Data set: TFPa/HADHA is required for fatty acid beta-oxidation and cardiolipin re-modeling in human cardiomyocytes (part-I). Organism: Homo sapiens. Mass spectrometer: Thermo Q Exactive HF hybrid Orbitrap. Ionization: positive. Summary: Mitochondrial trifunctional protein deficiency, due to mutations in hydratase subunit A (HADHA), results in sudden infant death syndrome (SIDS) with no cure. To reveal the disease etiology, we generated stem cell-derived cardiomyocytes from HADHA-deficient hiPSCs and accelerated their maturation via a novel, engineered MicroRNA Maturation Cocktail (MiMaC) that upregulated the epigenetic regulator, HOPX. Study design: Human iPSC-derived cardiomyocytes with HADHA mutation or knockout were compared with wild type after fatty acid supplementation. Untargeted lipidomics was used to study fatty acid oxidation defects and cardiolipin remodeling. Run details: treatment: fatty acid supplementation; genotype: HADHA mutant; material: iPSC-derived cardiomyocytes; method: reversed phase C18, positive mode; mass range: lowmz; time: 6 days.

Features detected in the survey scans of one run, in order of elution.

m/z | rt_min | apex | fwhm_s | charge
185.1074 | 1.12 | 2.7e5 | 3 | -
258.2791 | 1.12 | 2.6e5 | 3 | -
288.9217 | 1.12 | 1.6e5 | 61 | -
466.2925 | 1.13 | 7.9e5 | 3 | 1
488.2747 | 1.13 | 2.3e5 | 3 | 1
284.2945 | 1.14 | 5.1e5 | 3 | 1
230.1400 | 1.15 | 4.3e5 | 108 | -
466.3528 | 1.15 | 2.4e5 | 3 | 1
572.3346 | 1.16 | 3.5e5 | 3 | 1
298.3467 | 1.16 | 2.2e5 | 3 | -
276.2321 | 1.16 | 1.5e5 | 3 | -
398.3050 | 1.16 | 2.1e5 | 2 | -
146.0633 | 1.16 | 1.6e5 | 3 | -
282.2790 | 1.17 | 8.5e5 | 3 | 1
322.2714 | 1.17 | 8.3e5 | 3 | 1
131.1623 | 1.17 | 5.4e5 | 23 | -
373.3057 | 1.17 | 2.6e5 | 4 | -
386.3263 | 1.17 | 1.5e5 | 3 | -
298.2739 | 1.19 | 9.6e5 | 3 | -
530.2876 | 1.19 | 8.4e5 | 2 | 1
343.3317 | 1.19 | 4.6e5 | 3 | 1
320.2558 | 1.19 | 3.0e5 | 3 | 1
247.2267 | 1.20 | 3.4e5 | 2 | -
198.1766 | 1.20 | 2.3e5 | 28 | -
552.2698 | 1.20 | 1.6e5 | 2 | -
264.2529 | 1.20 | 1.6e5 | 2 | -
341.3160 | 1.21 | 2.6e5 | 3 | -
340.1842 | 1.21 | 1.9e5 | 3 | -
124.0869 | 1.21 | 4.1e5 | 18 | -
572.2268 | 1.22 | 1.6e5 | 3 | -
538.2718 | 1.22 | 1.5e5 | 2 | -
488.2745 | 1.23 | 1.9e6 | 3 | 1
510.2566 | 1.23 | 9.5e5 | 3 | 1
496.3395 | 1.23 | 7.1e5 | 2 | 1
568.2151 | 1.23 | 2.7e5 | 4 | -
300.9921 | 1.23 | 1.6e5 | 2 | -
146.0633 | 1.23 | 1.5e5 | 4 | -
214.0998 | 1.24 | 4.5e5 | 10 | -
344.3353 | 1.26 | 3.4e5 | 5 | -
385.3786 | 1.26 | 2.2e5 | 5 | -
373.3060 | 1.26 | 1.5e5 | 2 | -
172.1331 | 1.26 | 1.5e5 | 5 | -
196.1590 | 1.27 | 1.5e5 | 16 | -
214.1053 | 1.28 | 2.4e5 | 17 | -
474.3577 | 1.28 | 3.8e5 | 3 | 1
343.3319 | 1.30 | 1.6e6 | 5 | -
280.2634 | 1.30 | 1.3e6 | 3 | 1
320.2559 | 1.30 | 8.3e5 | 6 | 1
342.3114 | 1.30 | 2.5e5 | 5 | -
327.1523 | 1.32 | 3.4e5 | 2 | 1
398.3264 | 1.32 | 8.5e5 | 6 | 1
478.3215 | 1.32 | 7.1e5 | 2 | 1
302.3052 | 1.33 | 4.8e5 | 3 | 1
152.0472 | 1.35 | 3.8e5 | 108 | -
131.1624 | 1.36 | 5.8e5 | 10 | -
518.3217 | 1.36 | 5.4e5 | 3 | 1
146.0633 | 1.36 | 1.7e5 | 6 | -
522.3554 | 1.37 | 1.4e6 | 3 | 1
332.3311 | 1.39 | 1.3e6 | 3 | 1
156.1131 | 1.40 | 7.8e5 | 14 | -
450.3576 | 1.40 | 1.2e6 | 3 | 1
129.1022 | 1.40 | 4.7e5 | 24 | -
125.1073 | 1.40 | 1.6e5 | 62 | -
424.3418 | 1.45 | 1.2e6 | 5 | 1
228.2322 | 1.47 | 1.7e6 | 3 | 1
170.1175 | 1.47 | 8.2e5 | 2 | 1
352.2459 | 1.47 | 7.5e5 | 3 | 1
172.1331 | 1.47 | 5.9e5 | 3 | -
214.0739 | 1.47 | 2.5e5 | 6 | -
135.0804 | 1.47 | 2.3e5 | 2 | -
417.3681 | 1.47 | 1.7e5 | 3 | -
214.1018 | 1.48 | 6.7e5 | 11 | -
153.0909 | 1.48 | 2.7e5 | 3 | -
374.3010 | 1.48 | 2.5e5 | 3 | 1
214.1086 | 1.49 | 1.7e5 | 8 | -
522.3552 | 1.50 | 1.9e6 | 3 | 1
444.3682 | 1.50 | 1.3e6 | 3 | 1
146.0634 | 1.52 | 2.0e5 | 10 | -
156.1131 | 1.52 | 7.5e5 | 8 | -
360.2532 | 1.52 | 5.3e5 | 2 | 1
532.3372 | 1.53 | 3.0e5 | 2 | -
480.3085 | 1.53 | 2.1e5 | 3 | 1
284.3311 | 1.54 | 1.8e6 | 2 | 1
480.3446 | 1.54 | 3.0e5 | 3 | 1
370.2950 | 1.55 | 1.6e5 | 3 | -
164.9205 | 1.55 | 1.6e5 | 26 | -
299.2579 | 1.55 | 1.5e5 | 5 | -
330.2426 | 1.58 | 5.2e5 | 2 | 1
550.3503 | 1.58 | 1.7e5 | 3 | 1
270.3153 | 1.59 | 2.6e5 | 3 | -
170.1175 | 1.59 | 2.6e5 | 3 | -
375.3216 | 1.59 | 1.7e6 | 2 | 1
172.1331 | 1.59 | 7.2e5 | 3 | -
352.2459 | 1.59 | 5.0e5 | 3 | 1
438.2976 | 1.59 | 4.7e5 | 3 | 1
188.1280 | 1.59 | 3.7e5 | 3 | -
482.3603 | 1.59 | 2.6e5 | 3 | 1
374.3010 | 1.59 | 2.3e5 | 3 | -
278.8932 | 1.59 | 2.0e5 | 61 | -
417.3684 | 1.59 | 1.8e5 | 3 | -
402.3577 | 1.60 | 1.6e6 | 3 | 1
304.2999 | 1.60 | 2.2e5 | 3 | 1
144.9821 | 1.61 | 3.1e5 | 61 | -
146.0633 | 1.63 | 1.5e5 | 5 | -
254.2479 | 1.64 | 1.9e5 | 3 | -
476.3736 | 1.64 | 1.7e5 | 3 | 1
278.2478 | 1.66 | 3.6e5 | 13 | -
450.3575 | 1.66 | 5.6e5 | 3 | 1
326.3779 | 1.66 | 3.7e5 | 2 | 1
372.3470 | 1.67 | 3.5e5 | 2 | 1
600.3245 | 1.67 | 2.0e5 | 3 | 1
127.5862 | 1.68 | 5.3e5 | 3 | -
127.5892 | 1.68 | 3.4e5 | 3 | -
144.1747 | 1.68 | 1.6e5 | 30 | -
141.9586 | 1.68 | 1.5e5 | 2 | -
594.3072 | 1.68 | 1.5e5 | 4 | -
182.9851 | 1.68 | 1.5e5 | 4 | -
590.2957 | 1.69 | 5.1e5 | 3 | 1
648.2543 | 1.69 | 1.6e5 | 4 | -
347.2483 | 1.70 | 1.7e5 | 2 | 1
346.2397 | 1.70 | 2.4e5 | 3 | -
331.2170 | 1.70 | 2.2e5 | 3 | -
146.0634 | 1.70 | 1.8e5 | 9 | -
395.3995 | 1.72 | 1.3e6 | 3 | 1
323.3055 | 1.74 | 1.7e5 | 10 | -
210.0582 | 1.74 | 1.5e5 | 74 | -
464.3136 | 1.75 | 4.1e5 | 4 | 1
135.0838 | 1.75 | 2.1e5 | 31 | 1
508.3759 | 1.75 | 1.7e5 | 3 | 1
156.1131 | 1.78 | 8.1e5 | 18 | -
644.4946 | 1.79 | 1.6e5 | 2 | 1
556.4418 | 1.81 | 2.9e5 | 2 | 1
600.4681 | 1.81 | 2.1e5 | 2 | -
512.4155 | 1.81 | 3.5e5 | 2 | 1
330.1976 | 1.82 | 2.1e5 | 3 | 1
468.3895 | 1.83 | 3.3e5 | 3 | 1
375.2557 | 1.83 | 1.7e5 | 2 | 1
452.3733 | 1.84 | 4.3e5 | 3 | 1
424.3631 | 1.84 | 3.0e5 | 3 | 1
141.0004 | 1.85 | 1.8e6 | 13 | 1
214.0799 | 1.85 | 6.1e5 | 6 | -
380.3367 | 1.85 | 2.2e5 | 3 | -
196.1590 | 1.85 | 1.5e5 | 9 | -
336.3106 | 1.85 | 1.5e5 | 2 | -
340.2955 | 1.86 | 2.2e5 | 4 | -
288.9217 | 1.86 | 1.7e5 | 44 | -
353.3524 | 1.86 | 1.6e5 | 3 | -
324.3008 | 1.86 | 5.0e5 | 4 | -
381.3839 | 1.86 | 2.2e5 | 4 | -
581.5009 | 1.86 | 2.2e5 | 3 | 1
245.2263 | 1.87 | 1.5e6 | 3 | 1
297.2900 | 1.87 | 1.1e6 | 3 | 1
318.2191 | 1.87 | 5.1e5 | 4 | -
224.2006 | 1.87 | 3.7e5 | 4 | -
184.1696 | 1.87 | 3.6e5 | 3 | -
364.2160 | 1.87 | 3.0e5 | 3 | -
156.1382 | 1.87 | 2.9e5 | 3 | -
210.1851 | 1.87 | 2.9e5 | 3 | -
170.1539 | 1.87 | 2.8e5 | 3 | -
428.3733 | 1.87 | 2.1e5 | 4 | 1
182.1540 | 1.87 | 1.9e5 | 3 | -
422.1742 | 1.87 | 1.8e5 | 2 | -
212.2010 | 1.87 | 1.5e5 | 3 | -
367.3680 | 1.88 | 2.9e5 | 4 | 1
142.1226 | 1.88 | 2.4e5 | 3 | -
129.1022 | 1.89 | 4.9e5 | 13 | -
421.4149 | 1.89 | 2.9e5 | 3 | 1
146.0634 | 1.89 | 1.7e5 | 7 | -
524.3708 | 1.90 | 3.0e5 | 3 | 1
195.1227 | 1.91 | 2.0e5 | 107 | -
167.0127 | 1.91 | 1.6e5 | 5 | -
135.0837 | 1.92 | 2.0e5 | 6 | -
401.2661 | 1.93 | 8.8e5 | 3 | 1
278.8933 | 1.93 | 1.9e5 | 45 | -
196.1800 | 1.95 | 1.5e5 | 6 | -
146.0633 | 1.97 | 1.5e5 | 3 | -
559.5196 | 1.98 | 2.0e5 | 3 | 1
426.3575 | 2.01 | 6.9e5 | 3 | 1
156.1131 | 2.02 | 8.3e5 | 15 | -
129.1022 | 2.02 | 4.3e5 | 4 | 1
401.2662 | 2.02 | 4.0e5 | 2 | 1
188.0547 | 2.02 | 3.4e5 | 107 | -
268.2636 | 2.02 | 1.9e5 | 3 | -
544.3684 | 2.02 | 1.9e5 | 2 | 1
309.3264 | 2.02 | 1.7e5 | 2 | -
242.1205 | 2.02 | 2.5e5 | 87 | -
360.3623 | 2.05 | 2.1e5 | 3 | 1
300.2896 | 2.05 | 1.7e5 | 3 | -
135.0837 | 2.06 | 1.9e5 | 5 | -
546.3532 | 2.08 | 4.7e5 | 3 | 1
282.2791 | 2.09 | 1.7e5 | 3 | -
478.3892 | 2.12 | 2.4e5 | 3 | 1
146.0634 | 2.13 | 1.9e5 | 7 | -
482.3241 | 2.13 | 5.3e5 | 3 | 1
156.1131 | 2.15 | 7.6e5 | 6 | -
211.1934 | 2.16 | 1.7e5 | 8 | -
225.2092 | 2.16 | 1.6e5 | 17 | -
614.4838 | 2.18 | 1.9e5 | 2 | 1
314.3415 | 2.20 | 1.5e5 | 3 | -
526.4313 | 2.20 | 3.5e5 | 3 | 1
570.4570 | 2.20 | 2.1e5 | 3 | 1
482.4048 | 2.23 | 5.4e5 | 3 | 1
438.3787 | 2.24 | 9.3e5 | 3 | 1
301.3211 | 2.24 | 5.3e5 | 3 | 1
196.1802 | 2.24 | 1.5e5 | 18 | -
410.2622 | 2.25 | 1.1e6 | 3 | 1
394.3526 | 2.25 | 9.9e5 | 3 | 1
387.2792 | 2.25 | 9.8e5 | 2 | 1
533.5015 | 2.25 | 3.8e5 | 2 | 1
316.2958 | 2.25 | 2.7e5 | 4 | 1
377.3260 | 2.25 | 2.1e5 | 2 | -
125.9863 | 2.25 | 1.6e5 | 11 | -
350.3263 | 2.26 | 6.4e5 | 3 | 1
297.2899 | 2.26 | 5.1e5 | 3 | 1
435.3940 | 2.26 | 2.8e5 | 2 | 1
226.9512 | 2.26 | 2.0e5 | 44 | -
333.2996 | 2.26 | 2.0e5 | 3 | -
306.3003 | 2.26 | 1.7e5 | 3 | -
146.0634 | 2.27 | 1.8e5 | 10 | -
302.1443 | 2.27 | 8.3e5 | 44 | -
214.0704 | 2.27 | 1.9e5 | 17 | -
142.0038 | 2.27 | 1.5e5 | 8 | -
135.0838 | 2.28 | 2.3e5 | 20 | -
454.3889 | 2.31 | 7.5e5 | 3 | 1
424.2632 | 2.32 | 1.0e6 | 3 | 1
452.2946 | 2.33 | 3.9e5 | 3 | 1
187.0575 | 2.33 | 3.4e5 | 106 | -
380.2792 | 2.35 | 3.0e5 | 33 | -
211.1935 | 2.35 | 1.7e5 | 4 | -
286.2290 | 2.36 | 1.2e6 | 3 | 1
269.2262 | 2.36 | 6.6e5 | 3 | 1
430.3890 | 2.37 | 1.6e6 | 3 | 1
214.1017 | 2.38 | 6.5e5 | 56 | -
214.0739 | 2.38 | 2.9e5 | 9 | -
317.1146 | 2.38 | 1.6e5 | 10 | -
353.2661 | 2.39 | 1.9e5 | 3 | -
214.1087 | 2.39 | 1.5e5 | 8 | -
367.2672 | 2.41 | 1.7e5 | 23 | -
164.9299 | 2.42 | 1.9e5 | 44 | -
142.9481 | 2.42 | 1.5e5 | 40 | -
214.0774 | 2.43 | 6.9e5 | 31 | -
369.3837 | 2.43 | 2.1e5 | 1 | -
488.3105 | 2.43 | 1.7e5 | 3 | -
142.0038 | 2.43 | 1.6e5 | 7 | -
569.5593 | 2.44 | 1.9e5 | 3 | -
326.3165 | 2.44 | 6.7e5 | 4 | 1
466.3290 | 2.44 | 6.6e5 | 3 | -
288.1616 | 2.44 | 5.3e5 | 4 | -
214.0989 | 2.44 | 4.7e5 | 2 | -
495.3607 | 2.44 | 4.2e5 | 4 | -
226.2165 | 2.44 | 3.9e5 | 4 | -
212.2009 | 2.44 | 3.6e5 | 3 | -
918.7443 | 2.44 | 2.7e5 | 2 | -
647.5020 | 2.44 | 1.9e5 | 3 | -
585.5328 | 2.45 | 1.8e6 | 4 | 1
140.8849 | 2.45 | 1.7e6 | 3 | -
247.2419 | 2.45 | 1.2e6 | 4 | 1
140.8884 | 2.45 | 1.0e6 | 3 | -
141.1357 | 2.45 | 7.0e5 | 3 | -
283.2635 | 2.45 | 6.2e5 | 4 | -
288.2869 | 2.45 | 6.1e5 | 3 | -
283.5851 | 2.45 | 6.0e5 | 3 | -
280.9789 | 2.45 | 5.8e5 | 2 | -
400.3781 | 2.45 | 5.3e5 | 2 | -
141.1391 | 2.45 | 4.0e5 | 3 | -
184.1696 | 2.45 | 3.3e5 | 3 | -
170.1539 | 2.45 | 1.6e5 | 4 | -
408.2928 | 2.46 | 6.5e5 | 3 | -
728.6181 | 2.46 | 3.7e5 | 2 | 1
276.5769 | 2.46 | 3.4e5 | 2 | -
320.2346 | 2.46 | 3.0e5 | 4 | -
299.3055 | 2.47 | 1.7e6 | 4 | 1
236.1676 | 2.47 | 7.6e5 | 4 | -
129.1022 | 2.47 | 5.7e5 | 31 | -
403.2816 | 2.47 | 4.0e5 | 2 | -
132.1382 | 2.47 | 2.9e5 | 36 | -
434.2188 | 2.47 | 2.7e5 | 4 | -
174.1276 | 2.47 | 2.5e5 | 3 | -
424.1895 | 2.47 | 2.1e5 | 4 | -
156.1131 | 2.47 | 9.8e5 | 23 | -
366.2315 | 2.47 | 5.2e5 | 4 | -
342.3115 | 2.49 | 3.4e5 | 4 | 1
214.0738 | 2.49 | 2.6e5 | 8 | -
288.9218 | 2.51 | 1.5e5 | 28 | -
164.9299 | 2.53 | 2.0e5 | 28 | -
423.4307 | 2.54 | 7.7e5 | 3 | 1
353.2661 | 2.54 | 2.8e5 | 3 | 1
278.8933 | 2.54 | 1.9e5 | 28 | -
146.0634 | 2.58 | 1.9e5 | 17 | -
403.2817 | 2.58 | 1.5e5 | 3 | -
379.2818 | 2.59 | 4.7e5 | 3 | -
434.1716 | 2.60 | 1.8e5 | 3 | -
214.0738 | 2.64 | 2.1e5 | 11 | -
156.1131 | 2.65 | 7.9e5 | 8 | -
419.2766 | 2.65 | 4.6e5 | 3 | 1
414.3213 | 2.65 | 2.6e5 | 3 | 1
220.9343 | 2.66 | 1.7e5 | 27 | -
347.2482 | 2.70 | 3.0e5 | 4 | -
174.1277 | 2.70 | 2.8e5 | 3 | -
296.2948 | 2.71 | 5.3e5 | 3 | 1
259.1473 | 2.71 | 2.5e5 | 26 | -
379.2819 | 2.71 | 8.8e5 | 3 | -
270.2792 | 2.71 | 3.8e5 | 3 | 1
308.2948 | 2.72 | 3.8e5 | 3 | 1
196.1591 | 2.72 | 1.5e5 | 35 | -
520.3686 | 2.73 | 4.7e5 | 3 | 1
156.1132 | 2.75 | 8.3e5 | 5 | -
208.1697 | 2.78 | 4.8e5 | 3 | -
124.0870 | 2.78 | 4.4e5 | 49 | -
135.0837 | 2.78 | 2.1e5 | 2 | -
173.1324 | 2.78 | 1.8e5 | 2 | -
196.1802 | 2.78 | 1.6e5 | 14 | -
430.3639 | 2.78 | 9.8e5 | 3 | 1
250.1777 | 2.78 | 9.7e5 | 3 | 1
244.1908 | 2.78 | 7.6e5 | 3 | 1
227.2117 | 2.78 | 6.0e5 | 3 | 1
487.4468 | 2.78 | 5.6e5 | 3 | 1
193.1587 | 2.78 | 3.9e5 | 3 | 1
233.1121 | 2.78 | 3.4e5 | 52 | -
209.1538 | 2.78 | 3.3e5 | 3 | -
211.1695 | 2.78 | 3.1e5 | 3 | -
175.1482 | 2.78 | 2.4e5 | 3 | -
424.2823 | 2.78 | 2.3e5 | 3 | -
445.3740 | 2.78 | 2.1e5 | 3 | -
459.4155 | 2.78 | 2.1e5 | 3 | -
191.1428 | 2.78 | 1.6e5 | 3 | -
286.2375 | 2.78 | 1.6e5 | 2 | -
142.0039 | 2.78 | 1.5e5 | 14 | -
266.1726 | 2.78 | 1.5e5 | 3 | -
473.4313 | 2.79 | 1.5e6 | 3 | 1
130.1613 | 2.79 | 1.7e5 | 6 | -
554.1760 | 2.81 | 7.4e5 | 3 | 1
371.1010 | 2.81 | 2.5e5 | 3 | -
131.1624 | 2.84 | 9.9e5 | 8 | -
367.2816 | 2.85 | 1.6e6 | 3 | 1
381.2975 | 2.85 | 1.9e5 | 8 | 1
387.2794 | 2.87 | 2.3e5 | 3 | 1
296.2946 | 2.88 | 2.7e5 | 2 | -
164.9205 | 2.88 | 2.1e5 | 74 | -
579.2925 | 2.88 | 1.9e5 | 5 | 1
256.2273 | 2.88 | 1.7e5 | 2 | -
130.1617 | 2.88 | 1.5e5 | 2 | -
303.1468 | 2.88 | 1.5e5 | 9 | -
317.1148 | 2.89 | 2.7e5 | 21 | 1
430.3891 | 2.89 | 2.2e5 | 2 | -
323.1965 | 2.89 | 1.7e5 | 25 | -
135.0837 | 2.90 | 2.7e5 | 2 | -
214.1087 | 2.90 | 1.8e5 | 20 | -
518.3686 | 2.92 | 1.4e6 | 2 | 1
523.3239 | 2.92 | 4.4e5 | 3 | 1
546.4003 | 2.92 | 3.7e5 | 3 | 1
211.1935 | 2.92 | 3.4e5 | 4 | -
225.2092 | 2.92 | 2.8e5 | 9 | -
588.4466 | 2.92 | 2.4e5 | 2 | 1
131.1623 | 2.92 | 1.1e6 | 5 | -
342.1676 | 2.92 | 1.5e5 | 9 | -
473.4312 | 2.93 | 1.6e6 | 2 | 1
430.3638 | 2.93 | 1.3e6 | 2 | 1
250.1776 | 2.93 | 1.2e6 | 2 | 1
487.4467 | 2.93 | 7.3e5 | 2 | 1
227.2117 | 2.93 | 4.0e5 | 2 | -
193.1587 | 2.93 | 3.5e5 | 3 | -
459.4155 | 2.93 | 3.5e5 | 2 | -
444.3794 | 2.93 | 2.4e5 | 3 | -
445.3743 | 2.93 | 2.3e5 | 2 | -
424.2820 | 2.93 | 1.9e5 | 2 | -
445.3993 | 2.93 | 1.5e5 | 1 | -
226.1801 | 2.94 | 1.6e6 | 2 | 1
270.2426 | 2.94 | 1.4e6 | 2 | 1
211.1694 | 2.94 | 3.4e5 | 2 | -
310.3104 | 2.94 | 3.0e5 | 3 | 1
208.1696 | 2.94 | 2.7e5 | 2 | -
209.1538 | 2.94 | 2.5e5 | 3 | -
221.1748 | 2.94 | 2.4e5 | 2 | -
266.1725 | 2.94 | 2.3e5 | 3 | -
328.3210 | 2.94 | 1.9e5 | 3 | -
175.1481 | 2.94 | 1.8e5 | 2 | -
543.1547 | 2.95 | 1.6e5 | 3 | -
711.5745 | 2.96 | 1.3e6 | 3 | 1
327.2893 | 2.96 | 7.2e5 | 2 | 1
383.2558 | 2.96 | 5.2e5 | 4 | 1
435.2691 | 2.96 | 3.9e5 | 3 | 1
429.2523 | 2.96 | 3.1e5 | 3 | 1
497.2395 | 2.96 | 2.0e5 | 3 | -
351.3079 | 2.96 | 1.9e5 | 3 | -
483.1989 | 2.96 | 1.6e5 | 4 | -
773.5439 | 2.96 | 1.6e5 | 2 | -
156.1131 | 2.96 | 1.1e6 | 13 | -
371.2402 | 2.96 | 3.5e5 | 7 | 1
140.0682 | 2.96 | 1.6e5 | 2 | -
763.5162 | 2.96 | 1.6e5 | 2 | -
381.2828 | 2.97 | 2.0e5 | 13 | -
390.3575 | 2.98 | 1.5e5 | 4 | -
325.2203 | 2.99 | 7.7e5 | 37 | -
350.2541 | 2.99 | 3.3e5 | 53 | -
338.2325 | 2.99 | 1.9e5 | 8 | -
139.1230 | 2.99 | 2.3e5 | 31 | -
187.0575 | 3.00 | 3.8e5 | 36 | -
130.1612 | 3.00 | 1.9e5 | 5 | -
456.4046 | 3.00 | 1.9e5 | 3 | -
